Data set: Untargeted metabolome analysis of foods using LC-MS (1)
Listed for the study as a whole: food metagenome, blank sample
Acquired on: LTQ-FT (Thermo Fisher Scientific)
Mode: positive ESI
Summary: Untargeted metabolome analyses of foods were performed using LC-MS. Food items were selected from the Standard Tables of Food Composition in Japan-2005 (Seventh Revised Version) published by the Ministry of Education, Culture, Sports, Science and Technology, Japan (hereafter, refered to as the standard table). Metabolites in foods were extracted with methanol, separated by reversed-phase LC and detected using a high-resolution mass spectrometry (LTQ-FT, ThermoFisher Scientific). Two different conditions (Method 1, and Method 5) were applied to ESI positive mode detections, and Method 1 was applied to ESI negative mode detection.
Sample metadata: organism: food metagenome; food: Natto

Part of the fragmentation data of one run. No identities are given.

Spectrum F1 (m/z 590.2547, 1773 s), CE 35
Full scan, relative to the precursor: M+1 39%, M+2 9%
mz           Height
=========================
223.1526     6
239.9744     9
241.0926     10
258.1186     50
276.0646     46
298.1948     17
315.2020     46
371.2754     5
410.2510     5
426.3977     4
427.2627     13
442.1606     15
443.1788     5
444.3124     100
459.2438     6
555.3348     21
556.3706     20
571.2559     13
572.2972     46
573.3667     84
581.2446     5

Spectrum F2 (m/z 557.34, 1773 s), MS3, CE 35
mz           Height
=========================
226.1050     15
240.0871     10
241.1069     7
258.1008     8
305.2351     16
323.2278     17
328.1619     17
345.2056     46
346.0837     4
355.2785     17
363.2198     6
424.2398     13
442.2827     9
443.2863     7
452.2811     100
460.2663     100
470.3671     31
539.3488     56
540.3483     6

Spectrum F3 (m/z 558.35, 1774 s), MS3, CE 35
mz           Height
=========================
226.0584     10
241.1553     13
305.2225     10
306.2154     9
323.2010     13
324.2701     13
328.2477     19
345.2276     37
346.2487     36
355.3053     11
356.2633     14
425.2966     17
443.3188     9
444.3087     7
452.2843     45
453.3467     100
460.2596     50
461.3369     91
470.3082     9
471.3237     33
539.2181     19
540.3860     64

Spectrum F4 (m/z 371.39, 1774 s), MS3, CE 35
mz           Height
=========================
175.1788     4
185.3204     4
272.2092     48
273.3742     7
282.0092     5
305.5373     12
306.6138     12
314.7972     21
339.2047     8
340.3365     4
341.5721     6
348.8881     66
353.6397     4
357.1374     6
362.8051     100
365.5764     7

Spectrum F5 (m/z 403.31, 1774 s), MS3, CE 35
mz           Height
=========================
175.0262     40
201.0308     4
282.2206     6
316.2368     12
324.5006     4
341.4671     6
350.3303     16
367.2964     100
368.3139     7
385.1577     51
386.2421     19

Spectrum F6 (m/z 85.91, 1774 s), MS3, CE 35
mz           Height
=========================
68.9105      100

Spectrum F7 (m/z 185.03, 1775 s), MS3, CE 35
mz           Height
=========================
72.0536      17
85.9891      100
113.9818     12
156.6835     20

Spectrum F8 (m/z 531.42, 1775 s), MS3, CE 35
mz           Height
=========================
255.1443     4
513.3298     100
514.3610     42

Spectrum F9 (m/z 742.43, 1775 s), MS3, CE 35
mz           Height
=========================
272.2206     14
340.3093     10
415.3216     7
470.2049     9
480.4800     13
481.2413     7
496.4334     8
514.5063     51
516.7151     19
531.4152     39
576.4435     6
593.5479     7
610.4287     40
611.3125     61
612.5662     9
613.3745     14
627.3226     11
629.4996     100
698.9768     10
705.8815     8
724.3948     34
725.5742     33

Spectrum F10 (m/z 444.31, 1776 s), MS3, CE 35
mz           Height
=========================
258.0684     7
297.3810     12
298.1431     55
315.2180     100
409.7788     21
410.4112     36
416.0858     5
426.2397     21
427.1394     59

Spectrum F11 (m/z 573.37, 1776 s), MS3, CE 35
mz           Height
=========================
257.9770     9
276.0840     9
298.2405     7
410.0511     6
426.1531     11
427.1335     19
438.2302     7
441.3161     6
442.1427     4
555.0905     33
556.3646     100

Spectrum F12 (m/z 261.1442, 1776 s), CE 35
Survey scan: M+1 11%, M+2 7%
mz           Height
=========================
243.0693     100

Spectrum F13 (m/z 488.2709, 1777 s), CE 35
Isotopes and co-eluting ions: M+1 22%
mz           Height
=========================
146.9962     20
229.0549     18
260.1343     100
318.1802     6
324.1584     11
342.0970     36
452.3474     6
470.1548     48

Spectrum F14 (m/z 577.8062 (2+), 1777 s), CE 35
mz           Height
=========================
212.9950     5
471.9229     12
559.3946     4
568.9616     5
751.5030     4
814.4091     100
815.5218     22
880.5001     6
942.5317     49
943.4890     11
1008.5455    9

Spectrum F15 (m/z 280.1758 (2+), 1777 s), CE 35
mz           Height
=========================
143.0114     14
171.0058     32
262.0682     7
263.1108     11
371.3518     6
389.2630     100

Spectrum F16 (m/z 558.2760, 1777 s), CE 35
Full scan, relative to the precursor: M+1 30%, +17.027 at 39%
mz           Height
=========================
374.1967     100
540.4158     5

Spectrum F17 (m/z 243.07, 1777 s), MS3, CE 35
mz           Height
=========================
132.0831     8
197.0987     100
225.0289     57

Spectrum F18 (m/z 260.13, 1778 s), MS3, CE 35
mz           Height
=========================
85.8801      4
129.9736     11
146.9272     100
225.1029     5
242.2375     25
243.1402     52

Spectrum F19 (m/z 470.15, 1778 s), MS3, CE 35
mz           Height
=========================
146.9604     29
209.9563     12
227.1121     5
241.9372     7
258.2861     9
260.1402     100
313.4729     5
319.9089     6
323.6544     17
357.2293     10
367.1617     4
369.1505     5
426.2644     9
452.3872     47
453.1967     12
460.5064     5

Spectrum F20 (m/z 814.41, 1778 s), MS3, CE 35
mz           Height
=========================
314.0562     6
411.3076     100
474.0902     4
540.4083     18
620.2536     7
650.3129     4
668.5067     10
686.4817     7
717.4534     20
796.4286     17
797.4687     25

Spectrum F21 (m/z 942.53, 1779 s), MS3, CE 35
mz           Height
=========================
411.2577     29
420.4688     10
424.2755     13
434.3386     8
443.2446     11
457.4335     7
484.0028     5
521.4125     20
539.4617     100
620.4423     7
668.4265     17
699.6204     10
717.3532     78
760.3085     7
778.6160     6
779.4847     8
796.4903     29
814.4175     73
879.4869     5
907.7445     10
924.5295     95
925.6257     50

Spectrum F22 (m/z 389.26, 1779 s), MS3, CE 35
mz           Height
=========================
240.1903     29
371.2695     100

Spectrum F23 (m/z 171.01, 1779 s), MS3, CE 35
mz           Height
=========================
143.0544     100

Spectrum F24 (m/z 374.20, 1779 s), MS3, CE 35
mz           Height
=========================
199.1735     21
227.0407     100
259.0826     11
277.1823     9
356.2451     14

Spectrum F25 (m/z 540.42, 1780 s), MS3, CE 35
mz           Height
=========================
227.1405     9
281.1047     16
354.4283     15
356.1926     24
364.9573     9
378.1797     11
389.8524     8
393.3529     48
402.8511     7
413.4777     8
426.3593     9
442.3505     7
451.4998     26
453.3704     12
455.4210     8
464.9142     8
473.1710     10
478.6021     14
493.9374     11
508.1674     11
512.4507     11
522.5364     100

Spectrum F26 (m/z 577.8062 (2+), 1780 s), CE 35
mz           Height
=========================
213.0257     5
472.0036     14
569.0933     5
751.5104     6
796.5068     5
814.4589     100
815.4629     24
880.5624     4
942.5285     57
943.6049     14
1008.5839    11

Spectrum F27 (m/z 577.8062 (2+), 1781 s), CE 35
mz           Height
=========================
213.1021     5
472.0031     12
568.9395     5
814.4665     100
815.4518     32
880.5129     4
942.5193     53
943.5110     22
1008.5235    9
1009.6463    5

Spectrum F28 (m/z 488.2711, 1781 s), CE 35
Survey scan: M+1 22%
mz           Height
=========================
146.9806     20
201.0819     4
229.0182     20
242.1530     8
260.1117     100
318.2777     18
324.0969     10
341.6556     11
342.2909     29
452.2609     5
470.1716     58
471.2251     7
479.0724     11

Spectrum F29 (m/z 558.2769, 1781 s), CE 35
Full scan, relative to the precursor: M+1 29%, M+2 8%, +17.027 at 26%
mz           Height
=========================
227.0300     4
374.2012     100

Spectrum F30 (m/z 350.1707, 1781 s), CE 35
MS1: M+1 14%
mz           Height
=========================
140.9471     21
165.0985     11
169.0093     81
182.1000     35
217.1156     5
245.0941     37
279.1220     100
332.1492     42
341.0648     8

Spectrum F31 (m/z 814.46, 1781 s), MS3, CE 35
mz           Height
=========================
314.1891     6
411.3253     100
540.2533     27
620.2578     5
668.3810     29
686.4127     7
699.3154     4
717.3685     22
796.4160     19
797.3766     35

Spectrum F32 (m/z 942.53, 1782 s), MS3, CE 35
mz           Height
=========================
411.3406     51
439.5276     5
494.4059     15
503.4702     5
519.2730     6
521.4732     21
539.3694     79
540.2919     8
557.4581     6
602.3893     6
620.3459     21
668.4353     16
699.2770     12
717.4832     76
796.4813     19
797.5053     23
814.4861     100
898.0359     4
906.5323     15
907.6761     19
924.4514     65
925.5290     57

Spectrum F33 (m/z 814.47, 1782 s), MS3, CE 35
mz           Height
=========================
314.1312     10
411.2402     100
540.3394     18
620.2061     5
668.4507     17
686.3630     7
717.4672     16
796.4822     15
797.4619     29

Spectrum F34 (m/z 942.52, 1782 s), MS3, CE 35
mz           Height
=========================
305.1240     8
314.0294     5
379.2321     6
411.2342     37
424.2316     13
465.9992     5
521.4207     16
539.3864     100
620.5814     8
650.5392     6
668.3177     7
683.2910     5
717.4525     90
735.3384     7
770.3957     6
778.6096     10
796.5152     54
814.5615     69
906.5965     20
907.5678     15
924.6123     80
925.5391     68

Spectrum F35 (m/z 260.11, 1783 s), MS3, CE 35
mz           Height
=========================
129.0565     5
129.9497     9
147.0193     100
225.2228     4
241.9738     27
243.1238     80

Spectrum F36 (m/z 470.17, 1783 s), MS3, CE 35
mz           Height
=========================
146.8376     25
147.4826     13
226.4129     10
258.2700     4
260.0770     100
261.3271     7
286.0527     12
300.2462     17
310.2533     6
341.9088     32
355.4845     7
357.2560     36
366.9861     12
437.5104     16
451.5641     15
452.3082     61

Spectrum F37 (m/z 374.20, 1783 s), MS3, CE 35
mz           Height
=========================
199.1569     19
227.0440     100
259.0964     11
277.1277     8
356.1913     14

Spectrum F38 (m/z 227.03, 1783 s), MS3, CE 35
mz           Height
=========================
69.9802      7
199.1428     100

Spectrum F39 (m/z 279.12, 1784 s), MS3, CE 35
mz           Height
=========================
136.0699     8
164.9975     11
182.0173     100
233.0555     57
261.0575     15

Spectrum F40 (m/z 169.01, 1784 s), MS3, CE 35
mz           Height
=========================
140.9457     100

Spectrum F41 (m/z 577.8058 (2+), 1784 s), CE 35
mz           Height
=========================
213.0211     6
471.9016     12
568.8254     4
814.4421     100
815.5289     22
880.5591     4
942.5305     51
943.6120     16
1008.5698    7

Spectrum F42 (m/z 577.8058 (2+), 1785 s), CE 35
mz           Height
=========================
471.9498     19
528.3149     4
569.1843     6
751.5419     4
814.4405     100
815.4415     39
880.5599     5
942.4744     55
943.5339     23
1008.5115    7
1009.5800    5

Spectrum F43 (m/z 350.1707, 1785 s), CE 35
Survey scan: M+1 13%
mz           Height
=========================
136.0013     5
141.0262     22
165.0385     10
168.9218     83
182.1029     40
217.0983     5
245.1567     46
279.1751     100
332.1798     44
341.0015     7

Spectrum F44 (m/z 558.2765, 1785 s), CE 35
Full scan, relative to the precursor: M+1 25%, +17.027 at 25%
mz           Height
=========================
374.1812     100

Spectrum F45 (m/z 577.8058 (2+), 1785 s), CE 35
mz           Height
=========================
213.0162     5
471.9174     14
569.2032     6
814.4653     100
815.4666     41
816.5004     9
880.4360     5
942.5328     52
943.5452     23
944.6285     6
1008.5242    7
1009.5152    5

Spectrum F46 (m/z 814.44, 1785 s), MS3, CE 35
mz           Height
=========================
314.2130     6
411.3197     100
540.4048     20
650.4140     6
668.4598     12
686.4452     8
717.4593     16
796.4880     27
797.5097     24

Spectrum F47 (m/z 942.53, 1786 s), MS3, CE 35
mz           Height
=========================
367.3071     7
386.2440     6
411.0007     14
442.5901     8
521.4393     19
535.2775     5
539.3833     89
540.4391     7
620.4109     9
650.4216     7
668.4691     13
681.3584     5
699.3989     9
717.4579     82
775.8558     5
778.3953     9
796.4307     28
797.4255     10
814.4694     100
880.5533     6
924.5193     77
925.5541     50

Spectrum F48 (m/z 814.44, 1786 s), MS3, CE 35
mz           Height
=========================
314.1677     8
393.4283     6
411.3114     100
540.3141     17
620.3718     10
668.4058     13
700.5517     4
717.3779     16
779.3884     5
796.4651     22
797.3872     21

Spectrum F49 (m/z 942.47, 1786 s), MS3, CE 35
mz           Height
=========================
305.4822     11
341.2694     5
411.2792     42
423.9101     6
521.2263     25
522.4801     11
535.3528     5
539.3071     100
620.5778     7
650.4088     5
668.5550     25
699.6928     25
700.3419     8
717.3866     85
778.4022     5
779.4382     7
796.4399     29
814.5163     75
906.3764     9
907.5198     9
924.5097     95
925.5350     64

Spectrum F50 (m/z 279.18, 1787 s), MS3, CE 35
mz           Height
=========================
182.1330     100
233.0058     31
261.1098     4

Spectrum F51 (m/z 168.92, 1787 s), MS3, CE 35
mz           Height
=========================
69.9529      7
140.9728     100

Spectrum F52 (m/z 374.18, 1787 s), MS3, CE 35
mz           Height
=========================
199.1284     19
227.0556     100
259.1910     11
277.1482     9
356.2496     17

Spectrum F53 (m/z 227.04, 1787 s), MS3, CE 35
mz           Height
=========================
69.8876      7
115.7884     7
199.1172     100

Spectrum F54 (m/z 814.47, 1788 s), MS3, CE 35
mz           Height
=========================
314.1615     8
411.3140     100
522.3128     5
540.3837     27
620.3699     9
650.5331     6
668.4318     11
686.5286     6
717.3696     18
796.4210     25
797.4899     27

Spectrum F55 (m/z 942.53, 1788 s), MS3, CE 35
mz           Height
=========================
295.0814     5
406.2740     5
411.2859     25
495.3181     4
521.5759     6
522.4123     7
539.4324     73
624.4661     8
668.4364     35
686.7066     4
699.4864     6
717.3587     80
760.4950     9
779.0399     12
796.4140     14
814.5376     100
880.5319     6
889.5884     9
906.4420     6
924.5945     67
925.5755     50

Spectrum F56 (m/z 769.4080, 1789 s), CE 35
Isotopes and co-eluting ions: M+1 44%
mz           Height
=========================
557.3627     100

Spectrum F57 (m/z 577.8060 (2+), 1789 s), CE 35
mz           Height
=========================
213.1153     6
341.2158     4
471.9830     11
569.0265     5
751.5106     4
814.4512     100
815.4362     33
816.4413     6
880.4841     4
942.5503     48
943.5273     17
1008.5104    9
1009.7211    4

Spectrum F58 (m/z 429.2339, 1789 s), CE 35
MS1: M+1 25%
mz           Height
=========================
245.1347     100

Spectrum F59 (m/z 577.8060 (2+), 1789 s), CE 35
mz           Height
=========================
213.0099     6
341.2087     4
471.9887     13
569.1877     6
814.4497     100
815.4775     40
816.4875     9
880.6267     5
942.5466     44
943.5347     23
944.6203     6
1008.5651    6
1009.5775    6

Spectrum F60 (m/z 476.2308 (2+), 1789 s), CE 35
mz           Height
=========================
220.0429     16
272.1907     6
329.0943     8
383.2056     28
396.4315     5
418.8543     6
438.1067     5
440.3236     6
457.1728     9
458.2997     23
458.9912     11
467.2805     91
467.9574     12
569.3703     61
570.4525     4
708.4649     6
732.4400     100
819.4464     59

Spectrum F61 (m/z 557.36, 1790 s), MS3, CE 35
mz           Height
=========================
212.2069     5
226.1294     17
240.1113     8
241.1480     9
258.0806     8
305.2756     14
323.2971     18
327.3647     6
328.2418     18
345.2883     44
346.2982     5
355.1994     20
363.1115     5
424.2914     15
442.4213     6
443.3752     6
452.2831     100
460.2832     100
470.3433     29
495.4425     4
539.3527     71

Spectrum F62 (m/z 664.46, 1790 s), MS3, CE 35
mz           Height
=========================
226.0012     7
323.1683     14
354.1707     12
355.3542     6
363.6046     8
371.4997     7
407.1022     7
421.2078     6
425.4301     11
452.3627     100
490.1536     8
533.6395     20
565.4633     82
567.3071     11
629.4639     14
636.4690     50
646.3367     25
647.6746     32
661.0346     5

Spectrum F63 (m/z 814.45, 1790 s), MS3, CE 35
mz           Height
=========================
314.2344     8
411.2439     100
412.0378     7
443.3350     4
519.5048     4
522.1929     8
540.4386     32
620.4055     10
650.4034     5
668.3012     36
686.4409     12
717.3752     29
770.5082     5
796.3755     22
797.3975     40
